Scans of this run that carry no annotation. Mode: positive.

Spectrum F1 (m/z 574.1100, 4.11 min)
• 299.0792|0.030
• 319.1048|0.029
• 378.0712|0.211
• 379.0762|0.034
• 398.0778|0.900
• 399.0819|0.208
• 400.0732|0.049
• 574.1101|1.000

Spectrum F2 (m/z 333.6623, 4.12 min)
• 105.0707|0.227
• 158.9968|0.112
• 169.0997|0.152
• 177.0439|0.110
• 189.0306|0.104
• 207.1218|0.107
• 244.1302|0.377
• 324.6615|0.348
• 325.1624|0.342
• 333.6616|1.000

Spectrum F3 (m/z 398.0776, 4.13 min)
• 115.9648|0.103
• 136.1243|0.126
• 192.0573|0.098
• 266.0713|0.098
• 286.0822|0.112
• 301.0834|0.148
• 319.1004|0.123
• 366.9935|0.106
• 378.0791|0.229
• 398.0758|1.000

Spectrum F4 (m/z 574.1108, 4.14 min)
• 289.0950|0.033
• 319.1030|0.021
• 378.0721|0.090
• 379.0741|0.031
• 380.0692|0.034
• 398.0786|0.511
• 399.0816|0.123
• 400.0758|0.045
• 412.0544|0.027
• 574.1096|1.000

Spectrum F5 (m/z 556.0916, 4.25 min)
• 89.0581|0.387
• 117.0895|0.185
• 133.0860|1.000
• 146.0950|0.358
• 177.1068|0.260
• 199.1295|0.202
• 221.1414|0.240
• 265.1646|0.208
• 454.2869|0.254
• 455.2960|0.942

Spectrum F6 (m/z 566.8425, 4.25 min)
• 89.0606|0.680
• 102.0672|0.322
• 117.0902|0.141
• 124.0792|0.197
• 133.0857|0.771
• 155.1009|0.195
• 168.1066|0.190
• 177.1119|1.000
• 488.2672|0.224
• 489.2772|0.193

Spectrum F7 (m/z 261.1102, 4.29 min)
• 75.0452|0.065
• 149.0136|0.044
• 149.0227|0.070
• 165.0997|0.057
• 205.0157|0.068
• 261.1094|1.000

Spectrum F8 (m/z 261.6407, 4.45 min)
• 116.0700|0.577
• 122.0809|0.422
• 157.0605|0.324
• 158.9978|0.282
• 185.1193|0.282
• 186.1419|0.338
• 186.8201|0.493
• 214.2144|1.000
• 225.1613|0.324
• 233.0720|0.296

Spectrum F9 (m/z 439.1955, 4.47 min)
• 105.0775|0.063
• 237.0767|0.061
• 319.1576|0.074
• 372.2328|0.074
• 379.1718|0.137
• 413.5008|0.065
• 430.0648|0.061
• 437.1505|0.057
• 437.1863|0.169
• 439.1963|1.000

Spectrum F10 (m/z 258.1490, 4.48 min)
• 99.0811|0.056
• 159.0656|0.204
• 172.0766|0.220
• 177.0785|0.058
• 183.0704|0.075
• 188.0696|0.053
• 212.1054|0.069
• 240.1557|0.049
• 256.2648|0.065
• 258.1508|1.000

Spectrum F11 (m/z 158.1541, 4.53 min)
• 76.9293|0.040
• 102.0910|0.157
• 158.1554|1.000

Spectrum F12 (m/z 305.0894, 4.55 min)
• 132.1014|0.058
• 144.0429|0.164
• 161.1001|0.105
• 179.0099|0.085
• 195.1806|0.073
• 199.1747|0.053
• 215.1840|0.079
• 288.0881|0.073
• 303.1768|0.050
• 305.0885|1.000

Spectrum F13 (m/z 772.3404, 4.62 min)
• 89.0599|0.162
• 193.0496|0.171
• 237.0784|0.142
• 359.0763|0.231
• 385.0911|1.000
• 386.0971|0.302
• 429.1204|0.419
• 430.1230|0.157
• 755.3198|0.242
• 772.3437|0.265

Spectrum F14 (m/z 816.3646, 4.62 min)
• 84.0455|0.112
• 89.0585|0.238
• 133.0888|0.119
• 359.0808|0.236
• 385.0910|1.000
• 386.0896|0.221
• 429.1299|0.345
• 473.1386|0.159
• 799.3422|0.169
• 816.3601|0.663

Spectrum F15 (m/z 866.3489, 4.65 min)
• 89.0611|0.104
• 144.0808|0.110
• 178.1157|0.114
• 191.1795|0.124
• 387.0977|0.120
• 678.2256|0.117
• 745.0546|0.100
• 778.8124|0.130
• 823.1426|0.130
• 866.3487|1.000

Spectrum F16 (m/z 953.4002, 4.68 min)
• 180.8963|0.117
• 195.9830|0.095
• 386.0946|0.090
• 387.1020|0.112
• 473.1452|0.134
• 505.7991|0.090
• 594.1958|0.090
• 651.2201|0.090
• 949.4399|0.251
• 953.3976|1.000

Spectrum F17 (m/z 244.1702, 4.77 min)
• 159.0692|0.114
• 160.0735|0.028
• 172.0772|0.035
• 173.0837|0.015
• 186.0901|0.017
• 197.1140|0.010
• 198.1817|0.010
• 201.8113|0.012
• 228.1406|0.010
• 244.1710|1.000

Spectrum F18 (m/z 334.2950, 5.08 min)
• 79.0517|0.203
• 97.0962|0.232
• 109.0991|0.246
• 179.1529|0.290
• 242.2451|1.000
• 256.1663|0.225
• 273.2293|0.276
• 287.2117|0.283
• 310.1388|0.239
• 311.0299|0.225

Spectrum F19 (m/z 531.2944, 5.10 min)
• 87.0460|1.000
• 95.0426|0.600
• 117.0784|0.492
• 145.1039|0.769
• 277.0096|0.646
• 299.1797|0.554
• 487.3200|0.585
• 512.3467|0.646
• 513.3442|0.569
• 515.2650|0.631

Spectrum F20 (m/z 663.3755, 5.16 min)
• 134.0273|0.041
• 221.1400|0.038
• 280.1685|0.056
• 343.1324|0.209
• 344.1348|0.096
• 391.9816|0.051
• 418.6613|0.049
• 465.7740|0.044
• 601.1329|0.046
• 663.3749|1.000

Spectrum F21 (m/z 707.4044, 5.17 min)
• 133.0853|0.083
• 361.1757|0.069
• 388.7231|0.091
• 408.6779|0.095
• 615.1376|0.065
• 640.1323|0.067
• 682.2853|0.069
• 682.9880|0.091
• 704.4640|0.067
• 707.4033|1.000

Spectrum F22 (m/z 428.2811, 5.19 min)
• 93.0732|0.078
• 122.0669|0.094
• 125.0922|0.086
• 166.1339|0.118
• 292.1873|0.099
• 295.2232|0.102
• 331.7286|0.083
• 356.2225|0.080
• 393.0784|0.088
• 428.2847|1.000

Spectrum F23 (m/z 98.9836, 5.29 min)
• 87.0065|0.250
• 96.0021|0.137
• 98.9839|1.000

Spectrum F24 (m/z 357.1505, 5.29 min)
• 77.0037|0.095
• 112.1225|0.082
• 123.1236|0.098
• 163.1237|0.111
• 175.1510|0.079
• 177.0601|0.071
• 179.1476|0.109
• 202.0431|0.087
• 332.1948|0.106
• 357.1469|1.000

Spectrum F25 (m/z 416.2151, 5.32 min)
• 119.0853|1.000
• 120.0887|0.133
• 129.0540|0.033
• 135.0803|0.164

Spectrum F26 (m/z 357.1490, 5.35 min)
• 92.0564|0.062
• 182.0698|0.062
• 195.0186|0.058
• 201.0423|0.106
• 253.8266|0.056
• 314.1840|0.060
• 315.1904|0.070
• 339.2237|0.087
• 341.2710|0.070
• 357.1454|1.000

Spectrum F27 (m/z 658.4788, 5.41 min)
• 99.0798|0.121
• 117.0896|0.838
• 118.0950|0.205
• 120.0813|0.130
• 175.1323|1.000
• 199.1225|0.130
• 233.1751|0.674
• 349.2644|0.118
• 596.3025|0.121
• 600.5201|0.124

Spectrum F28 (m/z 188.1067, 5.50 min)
• 89.0271|0.031
• 100.0281|0.028
• 145.0185|0.072
• 149.0482|0.068
• 160.0732|0.125
• 163.0252|0.059
• 167.0606|0.051
• 169.0794|0.121
• 175.0628|0.042
• 188.1066|1.000

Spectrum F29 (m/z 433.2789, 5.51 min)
• 217.2455|0.043
• 240.9860|0.064
• 277.1560|0.041
• 351.1316|0.071
• 369.1412|0.115
• 387.1576|0.110
• 405.1696|0.110
• 406.1702|0.064
• 423.1662|0.073
• 433.2777|1.000

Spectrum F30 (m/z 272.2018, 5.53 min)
• 159.0692|0.134
• 160.0703|0.048
• 172.0770|0.082
• 173.0823|0.022
• 184.0741|0.054
• 198.0961|0.015
• 230.2609|0.018
• 254.2469|0.038
• 270.1820|0.060
• 272.2006|1.000

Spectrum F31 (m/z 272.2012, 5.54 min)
• 145.0509|0.011
• 159.0685|0.100
• 160.0751|0.018
• 172.0752|0.073
• 173.0794|0.020
• 184.0755|0.055
• 185.0828|0.020
• 254.2493|0.013
• 270.1843|0.012
• 272.2012|1.000

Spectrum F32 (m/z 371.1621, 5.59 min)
• 131.0837|0.078
• 144.1014|0.071
• 185.0249|0.071
• 201.0893|0.074
• 309.1622|0.086
• 328.2074|0.100
• 346.2153|0.069
• 369.1429|0.069
• 369.2357|0.081
• 371.1619|1.000

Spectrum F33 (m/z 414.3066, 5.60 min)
• 101.0945|0.101
• 103.0747|1.000
• 119.0743|0.065
• 163.1336|0.254
• 175.1328|0.950
• 176.1339|0.174
• 337.2565|0.103
• 371.1660|0.062
• 397.3132|0.125
• 414.3062|0.489

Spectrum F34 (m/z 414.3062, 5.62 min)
• 101.0957|0.051
• 103.0752|0.832
• 104.0796|0.119
• 133.0637|0.147
• 163.1329|0.099
• 175.1327|1.000
• 176.1345|0.116
• 337.2539|0.091
• 397.3069|0.127
• 414.3044|0.396

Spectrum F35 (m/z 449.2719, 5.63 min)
• 390.1563|0.075
• 401.1694|0.242
• 419.1844|0.189
• 420.1849|0.109
• 421.1329|0.075
• 426.1326|0.083
• 437.1860|0.130
• 442.1996|0.142
• 444.1460|0.195
• 449.2707|1.000

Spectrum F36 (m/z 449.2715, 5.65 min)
• 185.1158|0.049
• 255.9717|0.048
• 365.1458|0.054
• 383.1478|0.046
• 387.1526|0.047
• 401.1607|0.096
• 408.1362|0.048
• 419.1776|0.143
• 437.1855|0.046
• 449.2732|1.000

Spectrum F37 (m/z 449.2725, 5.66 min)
• 121.0666|0.101
• 165.0900|0.252
• 277.0138|0.084
• 365.1429|0.101
• 401.1675|0.298
• 419.1736|0.233
• 421.1717|0.128
• 437.1918|0.242
• 444.1384|0.101
• 449.2722|1.000

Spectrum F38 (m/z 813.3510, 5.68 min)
• 252.1799|0.094
• 371.2304|0.094
• 419.1795|0.105
• 751.3419|0.169
• 753.3392|0.341
• 754.3546|0.164
• 755.3434|0.142
• 803.4528|0.123
• 811.3594|0.367
• 813.3495|1.000

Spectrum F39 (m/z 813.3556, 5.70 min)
• 83.9441|0.082
• 145.1048|0.122
• 309.1982|0.108
• 691.3401|0.135
• 692.3267|0.082
• 693.3144|0.115
• 749.8773|0.086
• 753.3387|0.166
• 811.3727|0.330
• 813.3549|1.000

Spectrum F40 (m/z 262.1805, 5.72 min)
• 85.0415|0.040
• 156.0740|0.034
• 163.0942|0.035
• 189.1267|0.057
• 214.1198|0.109
• 229.1463|0.382
• 244.1363|0.047
• 244.1731|0.544
• 245.1680|0.037
• 262.1816|1.000

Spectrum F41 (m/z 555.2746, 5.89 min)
• 89.0603|0.185
• 133.0842|0.195
• 165.0899|0.182
• 215.1766|0.130
• 298.1659|0.144
• 495.2532|0.216
• 496.2635|0.154
• 546.2584|0.127
• 553.3059|0.134
• 555.2808|1.000

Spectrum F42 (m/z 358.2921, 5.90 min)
• 75.0259|0.043
• 85.0268|0.069
• 113.1355|0.044
• 225.0999|0.047
• 259.0254|0.051
• 299.2219|0.074
• 340.2696|0.049
• 341.2524|0.051
• 356.2987|0.043
• 358.2963|1.000

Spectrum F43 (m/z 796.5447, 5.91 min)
• 165.0885|0.044
• 207.1061|0.055
• 371.1686|0.082
• 454.2991|0.050
• 621.3315|0.049
• 721.7619|0.044
• 769.9529|0.049
• 793.4726|0.065
• 793.5732|0.071
• 796.5511|1.000

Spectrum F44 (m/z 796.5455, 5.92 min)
• 84.0901|0.074
• 161.1365|0.041
• 165.0969|0.038
• 222.0263|0.038
• 447.2329|0.041
• 454.2988|0.118
• 461.0177|0.052
• 618.2527|0.040
• 794.4973|0.041
• 796.5449|1.000

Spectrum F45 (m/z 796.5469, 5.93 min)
• 331.1880|0.043
• 341.1277|0.061
• 385.1811|0.053
• 389.2548|0.047
• 437.2871|0.053
• 454.2916|0.047
• 455.3018|0.043
• 525.2295|0.052
• 775.5378|0.051
• 796.5463|1.000

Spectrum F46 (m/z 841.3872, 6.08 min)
• 129.0730|0.070
• 172.1257|0.063
• 459.2483|0.127
• 503.2952|0.064
• 601.2958|0.074
• 661.3187|0.103
• 781.3558|0.188
• 782.3634|0.103
• 839.4270|0.347
• 841.3833|1.000

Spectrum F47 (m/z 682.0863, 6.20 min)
• 85.0999|0.291
• 87.0424|0.410
• 89.0606|0.666
• 121.0661|0.361
• 133.0850|0.994
• 177.1109|0.870
• 188.1049|0.310
• 221.1353|0.302
• 680.1003|0.685
• 682.0851|1.000

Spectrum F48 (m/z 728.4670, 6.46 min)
• 89.0572|0.037
• 133.0851|0.060
• 605.3288|0.088
• 641.3488|0.047
• 665.3479|0.118
• 666.3352|0.037
• 725.3724|0.546
• 725.4734|0.039
• 726.3844|0.205
• 728.4650|1.000

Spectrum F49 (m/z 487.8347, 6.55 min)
• 89.0600|1.000
• 133.0853|0.584
• 166.0892|0.390
• 177.1127|0.371
• 188.1028|0.313
• 210.1186|0.435
• 254.1459|0.284
• 395.2350|0.399
• 479.3161|0.601
• 479.8134|0.396

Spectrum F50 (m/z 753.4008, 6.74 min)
• 133.1001|0.098
• 171.1177|0.094
• 513.3222|0.124
• 573.3435|0.099
• 693.4048|0.111
• 749.4066|0.067
• 750.4161|0.080
• 751.4255|0.276
• 751.5167|0.568
• 753.4032|1.000

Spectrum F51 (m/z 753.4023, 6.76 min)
• 89.0599|0.063
• 453.2988|0.103
• 573.3421|0.104
• 633.3553|0.079
• 634.3516|0.061
• 693.3853|0.114
• 750.5348|0.060
• 751.4242|0.250
• 751.5137|0.256
• 753.4033|1.000

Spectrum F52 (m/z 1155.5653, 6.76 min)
• 735.4130|0.110
• 795.4285|0.108
• 915.4913|0.101
• 975.4950|0.099
• 1035.5131|0.207
• 1094.5654|0.153
• 1095.5486|0.124
• 1151.5442|0.124
• 1153.5697|0.426
• 1155.5565|1.000

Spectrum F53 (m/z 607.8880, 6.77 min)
• 89.0590|0.127
• 133.0855|0.219
• 177.1089|0.254
• 221.1456|0.122
• 551.3295|0.127
• 596.4054|0.137
• 604.9109|0.363
• 605.3517|0.134
• 605.4163|0.368
• 607.8918|1.000

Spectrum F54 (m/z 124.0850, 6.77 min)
• 117.9597|0.076
• 124.0868|1.000

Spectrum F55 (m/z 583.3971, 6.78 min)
• 89.0599|0.081
• 133.0868|0.184
• 177.1134|0.090
• 401.2699|0.070
• 461.2888|0.127
• 521.3085|0.250
• 522.3161|0.077
• 574.3823|0.070
• 581.3293|1.000
• 583.3990|0.080

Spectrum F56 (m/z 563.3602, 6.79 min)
• 89.0594|0.187
• 133.0841|0.072
• 177.1155|0.094
• 254.1478|0.077
• 283.1790|0.071
• 552.3654|0.098
• 560.8848|0.300
• 561.3188|0.070
• 561.3896|0.190
• 563.3608|1.000

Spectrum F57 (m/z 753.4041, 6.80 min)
• 99.0815|0.065
• 133.0901|0.064
• 513.3233|0.133
• 573.3442|0.114
• 633.3597|0.083
• 691.3953|0.081
• 693.3779|0.229
• 751.4246|0.228
• 751.5198|0.387
• 753.4031|1.000

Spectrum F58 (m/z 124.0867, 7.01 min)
• 123.0892|0.083
• 124.0404|0.105
• 124.0869|1.000

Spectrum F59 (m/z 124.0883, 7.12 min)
• 82.0651|0.044
• 107.0613|0.033
• 124.0874|1.000

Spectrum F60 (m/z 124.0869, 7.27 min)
• 84.0451|0.039
• 124.0858|1.000

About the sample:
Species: Homo sapiens
Instrument: maXis impact HD
Study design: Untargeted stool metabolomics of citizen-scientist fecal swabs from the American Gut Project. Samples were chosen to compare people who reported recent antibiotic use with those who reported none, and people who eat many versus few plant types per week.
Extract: 90% ethanol-water
Material: stool (fecal swab)
Method: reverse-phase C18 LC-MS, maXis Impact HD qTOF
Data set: American Gut Phase 1 - Metabolomics
Keywords: human, stool, fecal, metabolome
